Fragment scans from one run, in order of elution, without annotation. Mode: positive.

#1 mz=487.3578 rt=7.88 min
142.9436,10 161.9874,13 184.0754,10 267.1956,8 277.0256,12 283.1701,11 285.2242,8 305.2012,10 308.0345,10 313.0612,9 319.1114,13 343.2229,9 345.2271,9 347.2503,12 373.2257,8 389.1799,13 401.3119,9 419.1750,13 423.0952,8 427.2061,8 439.1874,12 452.2767,8 453.3384,10 454.2997,10 480.1114,8 484.3089,9 485.0764,8 487.3604,100

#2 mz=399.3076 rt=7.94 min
79.0638,14 93.0772,12 109.1122,15 111.0856,12 121.1035,11 124.0700,13 135.1271,14 145.0905,14 163.1559,12 182.0933,10 185.9899,7 201.1278,9 213.0983,10 215.1869,10 221.1350,12 223.1466,11 256.7688,14 289.2942,9 294.1628,11 296.2962,13 297.3043,7 307.1074,11 311.2422,12 343.2205,12 363.1945,8 379.3144,11 397.2361,18 399.3068,100

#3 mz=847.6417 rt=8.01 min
135.1188,9 184.0800,21 231.1028,9 272.1443,8 329.1713,8 333.2430,21 334.8905,10 335.0943,8 337.1095,8 377.2189,9 377.2660,21 385.7955,8 410.8334,9 420.2544,8 422.7725,10 477.2369,9 493.2530,10 501.9940,8 520.2843,8 537.3931,100 538.3978,49 538.4567,10 540.3981,9 541.5215,8 561.1946,10 572.5152,8 641.5178,8 845.6064,10

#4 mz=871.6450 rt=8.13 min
184.0766,12 184.0945,15 229.1310,12 262.9013,11 264.8520,9 297.1845,10 341.1738,9 352.9376,11 355.2343,10 355.2792,10 357.2423,18 368.8498,15 377.2702,17 475.1508,11 507.4203,14 531.0815,10 535.0377,10 537.3936,100 537.4774,11 538.3935,31 541.3231,11 570.1068,14 582.6914,10 689.6399,11 806.3166,10 867.5792,15 868.5460,17 869.6078,16

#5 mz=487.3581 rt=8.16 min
124.1033,12 143.0935,12 164.9279,12 183.1626,9 186.0659,12 209.1129,8 223.0784,9 239.0049,9 239.0879,9 264.1200,10 278.7922,9 281.7006,12 305.1634,10 309.2502,11 311.2319,7 331.1834,7 348.2220,8 353.9615,7 371.1592,7 374.2523,13 383.3049,10 388.2437,9 424.9582,8 427.2355,8 429.2841,11 485.0333,10 485.3077,9 487.3605,100

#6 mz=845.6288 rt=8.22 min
126.8441,11 184.0789,40 203.1344,9 203.1571,11 261.1577,9 275.2126,9 278.0095,9 296.9002,10 306.8882,9 331.2242,43 332.2259,13 332.2527,8 337.0916,10 337.2303,9 347.2582,8 371.2435,10 384.2512,8 387.0110,9 390.0554,9 399.2802,8 449.2850,9 537.3901,100 538.3976,40 539.3909,13 557.2559,9 558.1102,12 625.3740,8 843.4409,8

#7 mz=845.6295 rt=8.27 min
104.9320,5 138.9251,6 184.0746,14 206.9909,4 265.1686,5 323.6834,4 331.2242,43 332.2312,10 333.2310,6 333.2770,5 335.2541,5 364.0280,4 381.2017,4 395.3111,4 397.2603,4 418.2922,5 437.2897,5 467.3740,4 478.6532,5 536.4999,5 537.1677,6 537.3933,100 537.4668,7 538.3951,26 539.3994,15 539.4553,5 661.6149,5 744.4438,4

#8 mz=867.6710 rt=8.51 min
87.0534,4 98.9900,4 125.0639,4 184.0749,8 204.0845,4 241.1917,4 255.0898,4 302.2845,4 306.0529,4 311.8949,4 313.2726,3 341.2979,3 349.2390,5 350.2575,4 351.2597,4 357.1512,4 419.7169,4 463.2924,4 491.1418,4 493.4132,4 501.3308,4 537.3103,3 537.3944,100 538.3973,34 539.3953,13 780.5436,5 844.4280,4 863.5685,4

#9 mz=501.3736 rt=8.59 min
132.1112,9 142.9531,6 149.0605,8 150.1081,7 166.9967,7 167.0764,8 169.1640,5 179.0733,7 193.0135,6 195.0708,7 196.9437,7 203.0973,5 219.1794,7 221.0563,8 221.0905,5 223.0633,6 225.1433,6 258.0826,5 261.1284,7 297.0984,6 303.0381,7 360.9777,5 362.3575,8 386.2248,6 404.2840,5 458.2868,8 498.3838,7 501.3750,100

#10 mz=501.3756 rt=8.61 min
97.0399,8 121.0751,11 151.0426,8 151.0816,9 153.1163,7 169.0555,10 184.0728,8 197.0814,16 200.1704,8 203.0662,10 221.0374,11 230.0494,9 248.1186,8 254.2459,11 265.1494,7 333.2411,10 337.2409,8 340.3435,9 361.2726,10 369.2313,9 417.5083,10 438.3008,7 439.3043,7 440.0087,7 457.2833,8 460.2466,8 496.3182,8 501.3725,100

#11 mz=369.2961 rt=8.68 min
79.0619,13 91.0574,13 106.0895,13 107.0991,17 109.1233,13 110.1067,10 123.0909,9 124.0897,10 140.1200,12 143.0052,14 159.1035,10 169.1068,12 184.1869,12 200.0744,15 204.0925,15 205.1502,10 226.0835,12 229.1935,15 239.1333,11 262.0539,9 324.3217,40 325.3211,12 327.2267,26 329.1057,14 334.2717,11 335.2828,12 367.1099,11 369.2952,100

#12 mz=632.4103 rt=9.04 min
139.0775,13 161.0301,15 217.1537,15 233.1865,13 243.0288,13 244.1332,15 251.0932,20 252.1268,14 253.0461,14 301.2214,15 330.1169,14 348.1290,13 363.1376,14 371.1436,13 371.2470,13 377.2407,18 407.4239,14 460.2670,14 461.2926,14 473.2588,13 493.3821,18 506.3526,13 538.4036,13 572.3859,28 572.4892,14 573.3784,13 630.3950,33 632.4116,100

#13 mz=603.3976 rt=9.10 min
107.9734,16 145.9107,16 174.0726,15 221.1471,15 223.1447,28 225.1109,15 293.1617,15 305.1462,15 319.2469,15 328.0187,16 333.1461,15 336.1653,28 339.2155,14 362.2102,15 363.2631,20 409.2578,14 413.1660,13 435.8495,14 439.8426,13 441.3739,14 491.2682,17 492.2751,16 525.3893,18 538.3905,20 544.3769,20 544.4404,15 587.2349,13 603.3970,100

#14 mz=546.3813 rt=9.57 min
59.0071,27 95.0912,25 123.0450,25 134.0881,23 143.9890,23 167.0791,25 183.0691,100 186.0849,25 191.0718,23 197.0807,28 201.0820,23 204.1300,25 207.1400,31 209.0785,37 227.0925,24 251.0991,24 302.1084,28 309.0230,23 309.1263,23 378.1850,26 381.1830,25 434.2499,41 437.2180,38 444.2809,25 489.3138,28 504.5808,27 543.4236,56 544.3795,23

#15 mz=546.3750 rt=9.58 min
137.0643,15 149.0655,16 154.1758,14 158.1600,19 164.9406,13 167.0758,17 171.8739,14 179.0777,13 183.0660,41 183.1060,17 209.0823,25 210.0798,14 223.0974,21 235.0662,13 265.1690,18 271.1714,15 277.0392,19 280.1579,14 333.2594,14 432.2283,17 433.2303,15 434.0706,15 434.2567,25 437.2163,24 487.4325,13 544.3535,34 544.4286,22 546.3751,100

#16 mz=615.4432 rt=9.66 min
87.0496,14 107.9713,13 135.0819,16 157.1293,16 181.1049,12 219.0854,10 227.1972,13 250.1769,12 251.0864,12 261.1736,11 263.1627,11 269.1848,13 276.9763,13 277.1814,11 287.1615,12 290.1367,10 294.2106,12 297.3146,12 311.2949,12 335.2217,14 343.2359,12 428.2178,12 451.3264,11 543.3180,10 555.2349,10 557.1671,11 613.3918,18 615.4415,100

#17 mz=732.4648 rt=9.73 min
166.0681,12 175.1334,11 184.0750,64 232.1722,10 237.1123,10 249.1145,21 251.8111,13 276.1694,10 304.1515,34 306.1703,29 307.1772,12 324.1782,12 359.0579,11 367.1828,13 369.2082,11 388.2368,11 424.0361,10 429.1558,11 506.9405,10 563.3860,13 565.3789,11 577.3344,12 647.4468,10 672.4361,37 673.4501,14 729.5070,11 730.4543,17 732.4645,100

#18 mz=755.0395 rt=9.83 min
117.0983,54 175.1371,53 177.1252,23 177.1649,23 184.0766,100 185.0764,19 186.1280,20 215.1480,42 217.1055,24 233.1774,51 236.1707,19 251.1808,19 261.1767,20 273.1897,59 332.2657,25 346.3732,19 360.7627,22 384.0366,22 487.3253,25 611.5408,21 614.4911,30 680.4927,20 697.4551,19 715.5831,19 744.5477,19 751.4582,32 751.5051,30 755.0494,24

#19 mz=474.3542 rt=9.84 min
80.9553,9 82.9543,9 123.0867,9 125.0651,9 137.0619,11 153.0597,9 164.1195,9 169.0864,8 171.0723,10 197.0843,10 211.0950,9 211.8842,10 227.0293,8 251.1094,13 254.1539,9 288.7263,9 301.0552,11 311.2350,9 351.3593,9 362.2251,36 363.2189,9 365.1948,22 413.2787,10 414.2732,8 471.3271,17 472.3332,21 472.7312,8 474.3537,100

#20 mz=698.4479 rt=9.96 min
87.0513,17 87.0700,6 139.0634,6 141.1338,7 157.1068,7 173.1191,8 200.1271,14 203.1297,21 215.1459,8 217.0570,8 229.1413,6 244.1580,7 287.1916,7 305.2569,6 307.2780,7 308.1113,6 319.2265,7 369.2198,6 372.2971,6 391.2753,6 413.2823,10 562.2356,6 567.5602,6 571.7400,6 695.9644,11 696.4805,9 696.7201,7 698.4460,100

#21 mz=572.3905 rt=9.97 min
95.0879,8 133.0657,9 154.1041,9 177.0908,11 202.1308,15 235.1361,10 237.1092,9 247.2020,8 248.1302,13 249.1246,8 260.1401,9 266.1401,17 283.1264,8 296.1263,13 310.3099,8 345.1607,9 348.1400,8 371.2338,8 383.2358,10 399.2281,9 429.4113,8 447.3022,8 458.3380,8 460.2635,41 512.2717,8 512.3715,10 513.3668,16 572.3925,100

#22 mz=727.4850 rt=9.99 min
121.1035,8 175.1361,10 184.0758,15 186.1172,10 203.1370,10 222.8912,9 256.2020,8 316.2060,8 319.1505,10 375.0175,8 379.2174,11 380.2284,10 388.2460,13 417.2482,9 435.2929,9 461.2108,11 495.2558,9 616.0084,8 663.4990,12 665.5121,9 668.4802,9 685.4343,100 685.5234,20 686.4376,52 687.4386,32 724.8277,10 725.6075,8 727.4860,15

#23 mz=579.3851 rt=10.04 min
126.0596,18 184.8911,13 211.0607,11 215.1288,10 245.1315,15 251.1906,11 262.2575,17 271.1618,16 281.1238,12 282.2771,12 283.2575,11 305.2122,10 315.2038,14 360.2498,12 368.8614,10 371.1594,11 373.2840,10 387.2928,12 393.1799,10 406.3658,13 413.2751,15 455.3391,11 465.2568,17 538.2844,13 559.3603,14 576.4179,15 577.3635,39 579.3843,100

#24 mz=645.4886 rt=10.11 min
117.9657,11 123.0869,11 129.0655,12 137.1086,10 161.0959,10 190.1223,11 210.0885,14 213.1194,10 239.0050,9 239.2663,9 253.1602,10 264.1343,13 277.1650,9 277.2113,12 281.1304,16 284.8109,11 302.7964,12 303.0870,11 341.7719,9 349.1277,12 357.2415,9 366.1290,9 459.2668,11 512.6503,10 527.3638,11 596.4665,9 643.4042,9 645.4914,100

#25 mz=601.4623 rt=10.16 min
97.0751,14 149.0775,9 154.1313,7 182.9929,9 190.1248,12 196.0771,10 220.1398,8 223.0336,8 276.1640,8 301.1380,10 305.0311,11 321.2405,11 343.1730,10 354.9791,9 357.2034,8 368.3592,8 372.2165,8 393.0364,9 409.0060,8 421.2573,8 428.3039,7 433.3582,9 434.2732,8 448.9053,8 557.2223,7 591.7465,8 599.4016,11 601.4643,100

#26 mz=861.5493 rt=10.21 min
201.1193,10 219.1707,13 358.1773,9 415.1756,100 416.1794,24 417.1712,11 471.2346,92 472.2406,24 473.2505,11 527.2993,82 528.3000,45 529.2997,20 563.2216,26 564.2311,12 565.2527,9 581.2360,59 582.2458,15 619.2856,30 637.3002,30 638.3021,16 639.2974,8 675.3487,32 676.3552,18 693.3612,24 694.3715,9 731.4232,16 732.4224,19 858.5174,11

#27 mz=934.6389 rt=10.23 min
273.1019,17 415.1780,23 415.2163,17 416.1781,18 471.2337,25 472.2392,17 473.2326,16 527.2958,61 528.3043,45 581.2371,50 581.2924,17 582.2449,25 583.3670,23 584.3602,32 619.3060,18 637.3021,100 638.3020,41 639.4238,29 675.3412,18 693.3613,51 694.3673,26 731.4091,31 732.4197,18 733.4180,19 749.4203,43 750.4261,34 751.4156,17 934.6310,21

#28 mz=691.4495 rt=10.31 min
98.0786,19 147.1209,19 174.0438,15 181.9595,16 190.1279,16 190.9057,49 207.1001,18 207.2288,16 251.0884,22 268.8102,15 269.1068,17 317.1656,17 330.8907,15 334.1698,16 371.2552,17 381.1832,16 384.3332,16 451.2889,19 516.3342,16 519.3242,15 632.4518,25 633.4583,16 636.4035,15 659.1645,28 687.4412,21 688.4691,100 689.4765,88 691.4435,80

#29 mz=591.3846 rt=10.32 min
80.9734,13 147.0437,15 148.9734,13 177.0904,24 193.1212,15 194.0536,12 211.0675,20 215.1579,15 224.0356,13 257.1355,14 267.1288,23 269.1120,14 307.1165,16 309.1455,15 309.3257,17 310.3122,53 327.3373,28 354.2722,14 418.2307,15 427.1576,14 479.2605,42 480.2589,16 483.4326,14 531.3651,25 588.4543,15 589.3519,16 589.4296,20 591.3848,100

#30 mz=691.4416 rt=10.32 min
95.0920,13 162.9124,14 190.9045,18 233.0818,15 251.0912,17 269.1092,25 280.1564,13 305.0386,14 308.1477,24 309.1636,13 334.1456,12 340.7695,14 347.8439,13 375.1914,12 393.0962,14 414.2698,12 468.2607,13 471.0781,13 515.9683,13 572.3922,13 610.4567,13 631.4177,13 633.4357,14 643.4433,19 687.4325,22 688.4693,100 689.4761,65 691.4402,62

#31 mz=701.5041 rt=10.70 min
99.0849,18 115.0798,14 124.0921,15 168.9056,15 177.1199,17 203.1285,16 215.1674,13 233.1773,18 239.1061,17 247.0176,15 296.9834,15 315.0551,15 315.1645,18 350.8155,15 357.2298,14 359.1560,14 366.1819,14 369.4299,14 431.2669,18 448.3412,14 459.3386,14 473.6696,14 518.3362,14 590.3975,27 698.4583,14 698.9699,25 699.5742,15 701.5075,100

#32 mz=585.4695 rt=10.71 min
89.0676,14 90.9855,11 124.0589,11 143.0744,13 146.9182,13 147.0411,11 164.9175,11 176.0316,12 184.8896,11 217.2063,12 218.9265,11 242.8521,10 281.2934,11 287.9197,13 291.8319,10 360.3247,13 377.7286,11 380.8411,11 399.0573,14 415.0180,13 418.9920,12 441.3147,11 509.3559,11 539.3818,12 582.3669,10 582.8827,14 583.1274,14 585.4673,100

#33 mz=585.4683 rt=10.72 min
124.0876,3 166.1756,4 180.0789,4 184.8941,4 193.0023,4 197.0786,4 215.0437,3 247.8804,4 250.8592,4 255.1592,4 270.9647,4 273.7137,4 282.2794,5 288.9287,4 299.3570,4 302.7680,4 303.8170,3 357.1430,4 415.2322,3 416.2293,3 420.2824,3 431.3614,5 447.4110,4 477.3970,4 559.8432,3 582.3495,4 583.3188,3 585.4664,100

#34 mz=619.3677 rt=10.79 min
132.9972,14 151.0917,15 162.9100,13 172.0358,14 176.0663,14 179.1152,14 184.8885,17 238.1364,17 257.1325,15 282.3196,31 300.8111,15 311.9411,17 315.1817,20 316.2071,19 371.1597,13 379.1680,17 387.2422,15 408.2391,13 460.7424,15 485.1828,14 530.1390,14 560.4401,14 573.3505,18 580.0416,15 589.4244,17 616.5123,15 617.4180,13 619.3665,100

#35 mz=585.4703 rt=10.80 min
90.9953,3 123.9508,2 124.0925,2 135.0060,2 145.1196,2 158.9162,2 169.0663,2 179.0648,2 233.1901,2 239.0515,2 247.9502,2 251.1311,2 252.9931,2 263.7182,2 265.7785,2 282.2764,3 299.3203,2 301.3183,3 307.1814,2 332.9989,2 357.1436,2 408.4488,2 431.0000,2 458.3138,2 470.9796,2 525.3946,2 540.3995,2 585.4707,100

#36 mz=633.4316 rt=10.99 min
80.9588,24 91.0631,16 132.9899,16 169.0578,18 180.0762,16 207.1195,15 223.8862,14 227.1219,14 269.1387,14 273.1450,13 284.8117,13 289.2092,13 293.8930,16 299.1231,13 348.0839,13 359.1894,13 362.9136,14 372.1739,14 396.8045,14 521.3102,42 522.3030,19 524.3182,14 543.3447,15 562.8572,14 580.8153,14 631.3996,18 631.5171,14 633.4290,100

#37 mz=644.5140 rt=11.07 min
170.9657,14 191.1349,16 205.0596,13 207.0941,13 226.1228,15 239.8630,12 261.1736,13 310.1736,14 324.1703,12 332.2130,16 357.1924,13 373.1454,16 378.2205,29 379.9225,17 416.2786,13 419.2812,18 423.7500,12 453.4087,13 459.1940,14 461.3904,14 466.4468,12 501.4286,13 506.3325,14 518.3320,14 589.2110,13 601.2966,14 642.5360,14 644.5089,100

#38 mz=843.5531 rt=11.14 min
87.0506,18 101.1013,13 175.1362,14 190.9453,14 200.1236,30 201.1298,34 203.1305,33 229.1444,18 231.1622,14 258.1790,14 298.9793,13 316.2062,18 316.6946,14 317.2077,17 371.9369,15 409.2677,14 418.2358,13 432.2957,14 457.2707,13 489.3197,14 515.1464,20 538.7037,14 708.8408,21 753.0170,14 841.0780,23 841.5585,14 841.5988,13 843.5543,100

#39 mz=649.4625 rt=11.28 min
101.0795,18 130.0997,18 167.0743,23 184.8859,25 186.1096,20 191.1353,20 202.1189,20 213.0785,28 214.0841,20 243.9475,18 245.1114,18 267.1737,22 280.2017,24 314.9749,18 322.1735,18 334.2878,22 375.0686,19 389.1027,21 392.3285,23 425.1515,18 427.1787,22 434.3325,19 515.2919,19 535.4019,19 537.3329,24 565.4941,22 647.4476,96 649.4639,100

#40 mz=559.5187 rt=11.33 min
50.0256,11 107.0893,12 158.9713,12 163.0141,18 175.9609,11 182.9719,14 189.9719,12 191.9744,11 202.9478,12 206.8944,11 215.0153,11 247.1276,14 252.1369,13 264.1799,14 284.8291,12 285.0338,11 303.1463,12 315.2077,12 355.0363,12 385.1524,11 421.2707,11 432.0486,11 441.3702,12 458.5350,11 512.1426,15 512.7681,15 557.5073,14 559.5160,100

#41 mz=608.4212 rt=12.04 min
103.0212,7 107.9736,6 123.1202,6 160.9802,6 169.0482,7 192.1481,8 243.1256,6 254.3038,6 261.1775,7 282.3165,21 283.3176,7 283.3451,9 284.3162,6 310.1604,6 317.2192,7 345.2136,6 354.9803,8 368.2591,6 371.1617,7 434.2913,6 445.3929,6 457.2677,6 510.5741,7 605.4264,8 605.4841,6 606.4323,12 606.4710,10 608.4214,100

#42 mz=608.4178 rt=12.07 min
89.0657,14 123.0470,13 172.1240,12 184.9827,11 191.0276,12 198.8691,12 198.8956,16 267.1274,14 268.2959,15 282.3122,30 282.3537,12 291.1599,11 305.1596,12 309.3197,11 321.1422,11 341.1910,11 439.1375,12 441.1685,11 463.4846,11 472.9041,13 482.8943,12 520.5723,20 544.5043,11 552.0867,12 591.5917,11 591.6256,11 605.4858,18 608.4174,100

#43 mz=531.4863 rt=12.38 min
90.9857,14 132.9949,21 177.0144,13 184.9777,12 188.9567,15 203.0071,13 206.9029,13 215.0444,16 219.0593,13 228.9206,13 242.2830,14 251.0931,16 253.1383,16 256.1199,15 280.2348,13 280.3080,13 280.8674,15 335.2077,13 336.7964,17 377.2003,14 391.1047,17 422.3564,13 426.9771,13 461.3590,13 485.4366,14 529.3374,12 529.4030,13 531.4855,100

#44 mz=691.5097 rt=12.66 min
80.9662,10 84.1079,10 107.9734,12 148.9904,14 157.1244,11 158.9642,12 159.0137,14 184.8938,11 195.0600,10 216.9273,10 226.0364,15 226.9518,24 244.1583,11 256.8837,10 261.1738,11 276.9996,13 309.0266,12 329.2113,12 362.9411,10 418.2320,11 451.2677,11 579.3884,11 580.3977,10 617.5297,13 643.4230,11 689.5017,67 689.7079,10 691.5102,100

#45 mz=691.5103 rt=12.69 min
158.9716,11 203.1260,12 216.9226,11 226.9817,11 237.2170,13 281.2505,11 284.9629,12 299.8084,12 315.1932,10 339.2191,10 354.2123,11 357.2303,11 373.2417,10 419.2815,10 425.0198,10 429.2760,13 449.4242,10 459.3691,11 476.8510,12 508.0027,11 577.3715,11 578.3619,14 579.3846,16 624.1667,12 639.6168,10 688.4660,11 689.4940,22 691.5115,100

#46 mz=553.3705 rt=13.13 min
120.9946,16 148.9884,14 149.1413,15 161.0232,13 163.0017,16 207.2166,15 209.0791,13 216.9265,13 218.1105,14 226.9517,14 258.9051,13 268.1106,13 269.1140,13 298.3482,22 313.1822,12 314.1785,16 329.1978,13 357.1186,12 359.1876,11 372.2603,12 405.2977,13 429.0383,14 487.4324,14 530.3459,12 531.2160,15 547.3538,15 550.6257,100 551.6295,83

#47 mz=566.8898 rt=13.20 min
90.9828,17 135.0109,13 158.8940,8 158.9692,41 183.9955,8 185.0431,11 193.0062,10 226.9537,100 227.9569,21 230.9226,8 237.9928,7 243.9356,6 244.8430,8 308.9578,10 309.3353,9 326.8400,9 335.1504,10 336.1774,8 339.3118,10 341.2075,7 343.1674,7 365.1953,9 406.0306,6 430.9141,7 530.5889,9 549.3279,7 556.7090,9 565.2496,7

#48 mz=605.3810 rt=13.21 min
135.0085,5 140.0767,5 144.0802,9 200.9555,10 201.9583,6 226.9586,4 243.2872,6 264.8562,7 264.9397,4 295.2014,6 301.1360,4 336.9270,4 369.1961,5 371.2143,5 393.2315,4 475.3173,8 496.8432,7 537.3182,5 537.3953,100 537.5163,5 538.3951,47 538.5999,4 539.4011,16 539.4559,8 540.3964,9 552.3464,6 603.2506,6 603.4135,6

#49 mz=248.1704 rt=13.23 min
107.0666,19 107.1036,12 108.0767,9 117.0737,7 122.1295,9 123.0847,6 124.0922,100 125.0972,10 132.0612,9 135.0998,9 148.0925,14 149.0948,5 160.0909,7 161.1262,7 162.8795,5 165.1170,10 166.1172,10 170.0730,9 175.1154,8 189.1151,11 195.0767,7 205.1510,7

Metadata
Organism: Mus musculus
Mass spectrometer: maXis
Run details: method: extraction ethanol-water (9:1); C18 positive ESI; sex: female; health: healthy; extract: ethanol-water (9:1); genotype: germ free
Dataset: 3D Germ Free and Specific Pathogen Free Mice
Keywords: mouse
